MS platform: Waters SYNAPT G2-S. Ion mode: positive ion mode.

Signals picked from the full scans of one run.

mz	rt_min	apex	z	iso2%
243.018	21.34	1.8e2	-	-
418.243	21.34	1.4e2	-	-
327.075	21.34	1.2e2	-	-
100.979	21.34	1.2e2	-	-
613.177	21.36	2.2e2	-	-
752.244	21.36	2.0e2	-	-
687.207	21.36	1.7e2	-	-
172.943	21.36	1.3e2	-	-
287.042	21.36	1.3e2	-	-
227.008	21.38	2.9e2	-	-
324.985	21.38	2.4e2	-	-
212.238	21.38	2.0e2	-	-
802.240	21.38	1.9e2	-	-
538.161	21.38	1.8e2	-	-
436.941	21.38	1.2e2	-	-
306.306	21.40	4.5e2	-	-
285.041	21.40	4.2e2	-	-
693.178	21.40	2.7e2	-	-
171.147	21.40	2.5e2	-	-
280.096	21.40	2.2e2	-	-
612.174	21.40	2.1e2	-	-
103.006	21.40	1.8e2	-	-
355.069	21.40	1.4e2	-	-
278.953	21.40	1.2e2	-	-
240.003	21.41	1.6e2	-	-
368.424	21.41	1.3e2	-	-
207.123	21.41	1.2e2	-	-
354.287	21.43	3.3e2	-	-
258.997	21.43	2.5e2	-	-
348.323	21.43	2.2e2	-	-
284.043	21.43	1.6e2	-	-
704.004	21.43	1.3e2	-	-
344.981	21.43	1.2e2	-	-
375.212	21.45	3.4e2	-	-
101.949	21.45	2.0e2	-	-
392.244	21.45	1.4e2	-	-
834.249	21.46	3.2e2	-	-
273.167	21.46	1.2e2	-	-
214.952	21.48	2.6e2	-	-
694.180	21.48	1.9e2	-	-
399.977	21.48	1.4e2	-	-
429.239	21.48	1.2e2	-	-
165.050	21.50	2.6e2	-	-
420.967	21.50	2.5e2	-	-
247.002	21.50	2.4e2	-	-
148.087	21.50	2.0e2	-	-
180.977	21.50	1.9e2	-	-
324.989	21.50	1.7e2	-	-
214.953	21.53	3.8e2	-	-
404.992	21.53	2.5e2	-	-
637.469	21.53	1.4e2	-	-
310.200	21.54	2.2e2	-	-
663.449	21.54	2.0e2	-	-
209.152	21.54	1.9e2	-	-
688.193	21.54	1.7e2	-	-
488.509	21.54	1.5e2	-	-
480.972	21.54	1.5e2	-	-
213.112	21.56	2.7e2	-	-
209.171	21.56	1.9e2	-	-
711.214	21.58	3.2e2	-	-
281.050	21.58	1.4e2	-	-
731.128	21.58	1.4e2	-	-
312.191	21.58	1.3e2	-	-
537.159	21.58	1.3e2	-	-
542.562	21.58	1.2e2	-	-
799.244	21.60	4.4e2	-	-
307.011	21.60	3.3e2	-	-
284.046	21.60	2.0e2	-	-
278.949	21.60	1.8e2	-	-
344.980	21.60	1.3e2	-	-
611.182	21.61	4.0e2	-	-
241.271	21.61	3.2e2	-	-
312.363	21.61	1.4e2	-	-
158.995	21.61	1.3e2	-	-
402.409	21.61	1.2e2	-	-
711.205	21.63	4.2e2	-	-
212.236	21.63	3.5e2	-	-
413.266	21.63	2.2e2	-	-
404.986	21.63	1.4e2	-	-
800.232	21.65	1.8e2	-	-
224.024	21.65	1.3e2	-	-
384.000	21.65	1.3e2	-	-
460.474	21.65	1.2e2	-	-
376.355	21.65	1.2e2	-	-
550.619	21.66	3.5e2	-	-
301.023	21.66	2.4e2	-	-
286.040	21.66	2.4e2	-	-
285.046	21.66	2.2e2	-	-
335.340	21.66	2.1e2	-	-
802.239	21.66	2.0e2	-	-
615.450	21.66	1.4e2	-	-
262.981	21.68	3.8e2	-	-
359.240	21.68	3.8e2	-	-
355.283	21.68	1.6e2	-	-
266.033	21.68	1.5e2	-	-
614.478	21.68	1.4e2	-	-
323.995	21.68	1.4e2	-	-
103.005	21.68	1.3e2	-	-
753.208	21.68	1.2e2	-	-
287.041	21.70	1.7e2	-	-
753.231	21.70	1.7e2	-	-
295.165	21.70	1.2e2	-	-
399.249	21.72	2.7e2	-	-
423.196	21.72	1.8e2	-	-
269.302	21.72	1.4e2	-	-
171.148	21.73	4.2e2	-	-
687.204	21.73	2.2e2	-	-
346.310	21.73	1.8e2	-	-
836.226	21.73	1.7e2	-	-
139.121	21.73	1.6e2	-	-
111.091	21.75	4.0e2	-	-
348.328	21.75	2.4e2	-	-
536.163	21.75	1.7e2	-	-
693.167	21.77	2.3e2	-	-
271.165	21.77	1.2e2	-	-
570.593	21.80	2.4e2	-	-
762.220	21.80	2.2e2	-	-
199.179	21.80	2.2e2	-	-
301.018	21.80	1.9e2	-	-
258.995	21.80	1.8e2	-	-
401.213	21.80	1.7e2	-	-
802.249	21.80	1.5e2	-	-
637.466	21.80	1.5e2	-	-
207.148	21.80	1.3e2	-	-
516.537	21.81	1.8e2	-	-
374.339	21.81	1.7e2	-	-
436.941	21.81	1.2e2	-	-
258.278	21.83	2.4e2	-	-
102.968	21.85	2.9e2	-	-
711.210	21.85	2.3e2	-	-
688.192	21.85	1.2e2	-	-
659.469	21.86	2.8e2	-	-
414.954	21.86	2.3e2	-	-
227.004	21.86	1.6e2	-	-
836.239	21.88	1.7e2	-	-
338.965	21.90	4.3e2	-	-
348.324	21.90	2.4e2	-	-
404.990	21.90	2.0e2	-	-
102.009	21.90	1.4e2	-	-
611.181	21.92	3.1e2	-	-
398.975	21.92	3.0e2	-	-
551.626	21.92	2.5e2	-	-
257.967	21.92	2.3e2	-	-
155.974	21.92	1.4e2	-	-
681.492	21.92	1.3e2	-	-
460.479	21.92	1.2e2	-	-
354.284	21.93	4.5e2	-	-
612.176	21.93	3.2e2	-	-
752.224	21.93	3.0e2	-	-
200.988	21.93	1.5e2	-	-
286.337	21.93	1.3e2	-	-
311.163	21.93	1.2e2	-	-
835.232	21.95	3.5e2	-	-
180.979	21.97	2.4e2	-	-
496.955	21.97	1.4e2	-	-
230.139	21.98	4.2e2	-	-
175.131	21.98	3.1e2	-	-
833.220	21.98	3.1e2	-	-
388.391	21.98	3.0e2	-	-
212.237	21.98	2.8e2	-	-
144.101	21.98	1.4e2	-	-
143.036	22.00	3.4e2	-	-
125.107	22.00	1.2e2	-	-
388.387	22.02	2.1e2	-	-
420.969	22.02	2.1e2	-	-
693.165	22.02	1.9e2	-	-
688.197	22.02	1.5e2	-	-
663.441	22.02	1.3e2	-	-
693.176	22.04	4.1e2	-	-
133.085	22.04	1.3e2	-	-
359.239	22.06	4.0e2	-	-
536.161	22.06	1.8e2	-	-
260.954	22.06	1.3e2	-	-
341.015	22.08	1.7e2	-	-
323.988	22.08	1.5e2	-	-
241.269	22.10	2.9e2	-	-
306.302	22.10	2.8e2	-	-
243.019	22.10	2.7e2	-	-
762.212	22.10	2.2e2	-	-
398.974	22.10	2.0e2	-	-
187.125	22.10	1.8e2	-	-
355.286	22.10	1.4e2	-	-
413.260	22.10	1.4e2	-	-
834.244	22.12	4.1e2	-	-
711.210	22.12	3.5e2	-	-
286.042	22.12	2.0e2	-	-
271.165	22.12	1.4e2	-	-
324.985	22.12	1.4e2	-	-
414.951	22.12	1.2e2	-	-
100.024	22.12	1.2e2	-	-
348.325	22.13	2.9e2	-	-
703.500	22.13	1.6e2	-	-
296.954	22.13	1.4e2	-	-
382.993	22.13	1.2e2	-	-
308.011	22.13	1.2e2	-	-
169.133	22.15	3.5e2	-	-
354.277	22.15	1.6e2	-	-
200.988	22.15	1.3e2	-	-
100.971	22.15	1.2e2	-	-
306.306	22.17	3.7e2	-	-
266.036	22.17	2.2e2	-	-
612.174	22.17	2.1e2	-	-
123.040	22.17	1.8e2	-	-
376.355	22.17	1.2e2	-	-
227.006	22.18	2.8e2	-	-
436.943	22.18	1.5e2	-	-
429.240	22.18	1.2e2	-	-
326.377	22.20	2.9e2	-	-
281.049	22.20	1.6e2	-	-
307.015	22.20	1.4e2	-	-
101.949	22.20	1.3e2	-	-
323.992	22.20	1.2e2	-	-
687.201	22.22	3.1e2	-	-
102.009	22.22	1.2e2	-	-
230.139	22.24	4.0e2	-	-
226.179	22.24	3.5e2	-	-
273.167	22.24	1.8e2	-	-
663.452	22.24	1.8e2	-	-
404.989	22.24	1.6e2	-	-
149.025	22.24	1.2e2	-	-
761.213	22.25	4.0e2	-	-
550.627	22.25	3.8e2	1	-
258.995	22.25	1.8e2	-	-
247.165	22.25	1.8e2	-	-
312.190	22.25	1.2e2	-	-
800.245	22.27	2.9e2	-	-
230.247	22.27	2.5e2	-	-
266.034	22.27	1.6e2	-	-
173.079	22.27	1.4e2	-	-
614.478	22.27	1.4e2	-	-
165.114	22.27	1.3e2	-	-
836.230	22.29	2.6e2	-	-
382.999	22.29	2.2e2	-	-
570.453	22.29	1.3e2	-	-
711.205	22.30	3.8e2	-	-
802.240	22.30	2.3e2	-	-
413.261	22.30	1.9e2	-	-
327.381	22.30	1.3e2	-	-
310.202	22.30	1.2e2	-	-
181.169	22.33	2.4e2	-	-
242.283	22.33	1.7e2	-	-
715.158	22.33	1.7e2	-	-
368.424	22.33	1.6e2	-	-
393.295	22.33	1.2e2	-	-
155.973	22.33	1.2e2	-	-
145.027	22.35	2.4e2	-	-
241.270	22.35	2.1e2	-	-
360.956	22.35	1.6e2	-	-
800.234	22.37	2.5e2	-	-
311.162	22.37	1.6e2	-	-
101.950	22.37	1.4e2	-	-
194.118	22.37	1.3e2	-	-
611.182	22.38	3.1e2	-	-
139.123	22.38	3.1e2	-	-
536.163	22.40	2.1e2	-	-
420.967	22.40	1.7e2	-	-
166.098	22.40	1.3e2	-	-
103.075	22.42	2.8e2	-	-
247.164	22.42	2.2e2	-	-
346.306	22.42	2.1e2	-	-
388.395	22.42	2.1e2	-	-
103.006	22.42	1.2e2	-	-
760.228	22.44	3.3e2	-	-
182.998	22.44	1.4e2	-	-
198.977	22.45	2.0e2	-	-
835.225	22.45	2.0e2	-	-
143.019	22.47	1.5e2	-	-
320.291	22.47	1.2e2	-	-
414.952	22.49	1.6e2	-	-
354.284	22.50	3.8e2	-	-
227.007	22.50	2.4e2	-	-
175.133	22.50	2.0e2	-	-
801.249	22.52	2.5e2	-	-
214.953	22.52	2.0e2	-	-
187.125	22.52	1.6e2	-	-
571.424	22.54	1.9e2	-	-
423.196	22.54	1.8e2	-	-
284.043	22.54	1.4e2	-	-
171.148	22.56	3.7e2	-	-
281.049	22.57	1.7e2	-	-
241.987	22.60	3.6e2	-	-
143.038	22.60	3.1e2	-	-
833.252	22.60	2.4e2	-	-
226.007	22.60	2.2e2	-	-
762.206	22.60	1.9e2	-	-
460.477	22.60	1.5e2	-	-
227.009	22.62	1.7e2	-	-
368.423	22.62	1.3e2	-	-
101.019	22.64	1.4e2	-	-
712.209	22.64	1.2e2	-	-
344.984	22.64	1.2e2	-	-
262.980	22.67	2.9e2	-	-
335.341	22.67	1.7e2	-	-
376.356	22.69	1.5e2	-	-
285.038	22.71	2.6e2	-	-
612.173	22.71	1.5e2	-	-
170.129	22.72	3.8e2	-	-
301.018	22.72	2.0e2	-	-
189.113	22.72	1.6e2	-	-
100.978	22.72	1.3e2	-	-
242.983	22.74	2.8e2	-	-
402.408	22.74	1.5e2	-	-
614.484	22.74	1.2e2	-	-
280.097	22.76	2.5e2	-	-
181.170	22.76	2.0e2	-	-
694.180	22.76	1.5e2	-	-
526.425	22.76	1.2e2	-	-
801.237	22.77	1.8e2	-	-
715.160	22.77	1.6e2	-	-
273.166	22.77	1.5e2	-	-
688.197	22.77	1.4e2	-	-
132.056	22.77	1.3e2	-	-
260.955	22.79	1.2e2	-	-
613.182	22.81	1.6e2	-	-
659.480	22.83	1.2e2	-	-
761.204	22.84	1.9e2	-	-
155.972	22.84	1.5e2	-	-
285.037	22.84	1.5e2	-	-
570.592	22.84	1.4e2	-	-
213.113	22.87	2.9e2	-	-
307.013	22.87	2.7e2	-	-
753.227	22.87	1.5e2	-	-
751.217	22.89	1.7e2	-	-
143.018	22.89	1.6e2	-	-
711.213	22.91	3.2e2	-	-
801.245	22.91	2.8e2	-	-
610.170	22.91	2.0e2	-	-
618.342	22.91	1.4e2	-	-
836.241	22.91	1.2e2	-	-
167.154	22.91	1.2e2	-	-
658.503	22.91	1.2e2	-	-
611.177	22.92	3.1e2	-	-
637.467	22.92	1.4e2	-	-
326.379	22.94	2.8e2	-	-
209.171	22.94	2.8e2	-	-
230.247	22.94	2.6e2	-	-
212.235	22.94	2.3e2	-	-
551.631	22.96	2.2e2	-	-
165.049	22.96	1.9e2	-	-
144.102	22.96	1.7e2	-	-
335.343	22.96	1.3e2	-	-
404.993	22.96	1.3e2	-	-
306.305	22.97	2.7e2	-	-
663.448	22.97	1.7e2	-	-
355.068	22.99	1.7e2	-	-
429.239	22.99	1.4e2	-	-
460.477	23.01	2.1e2	-	-
612.174	23.01	2.0e2	-	-
247.168	23.01	1.8e2	-	-
281.051	23.01	1.3e2	-	-
271.169	23.01	1.3e2	-	-
779.147	23.01	1.2e2	-	-
611.184	23.03	3.7e2	-	-
693.178	23.03	3.5e2	1	-
156.065	23.03	1.3e2	-	-
346.310	23.04	1.6e2	-	-
171.148	23.06	3.3e2	-	-
536.165	23.06	1.9e2	-	-
307.011	23.06	1.6e2	-	-
286.043	23.06	1.5e2	-	-
712.212	23.06	1.4e2	-	-
835.244	23.08	2.7e2	-	-
241.273	23.08	1.7e2	-	-
262.976	23.08	1.5e2	-	-
550.625	23.11	3.6e2	-	-
832.251	23.11	2.1e2	-	-
258.277	23.11	2.1e2	-	-
226.007	23.11	1.4e2	-	-
803.242	23.11	1.3e2	-	-
753.207	23.11	1.2e2	-	-
230.247	23.14	2.4e2	-	-
170.126	23.14	1.8e2	-	-
166.097	23.14	1.7e2	-	-
398.973	23.14	1.4e2	-	-
101.008	23.16	4.5e2	-	-
338.965	23.16	4.4e2	-	-
165.114	23.16	3.3e2	-	-
227.005	23.16	2.0e2	-	-
687.207	23.17	2.9e2	-	-
143.037	23.17	2.7e2	-	-
323.992	23.17	1.2e2	-	-
388.392	23.19	2.6e2	-	-
399.251	23.19	2.5e2	-	-
836.230	23.19	1.9e2	-	-
312.193	23.19	1.4e2	-	-
613.177	23.19	1.2e2	-	-
241.990	23.21	2.1e2	-	-
227.008	23.21	2.0e2	-	-
402.409	23.21	1.3e2	-	-
101.019	23.21	1.3e2	-	-
344.985	23.23	1.4e2	-	-
593.439	23.23	1.4e2	-	-
833.246	23.24	3.7e2	-	-
761.211	23.24	3.4e2	-	-
610.186	23.24	3.2e2	-	-
269.303	23.24	1.8e2	-	-
301.019	23.24	1.6e2	-	-
802.249	23.26	2.0e2	-	-
368.424	23.26	1.9e2	-	-
659.476	23.26	1.9e2	-	-
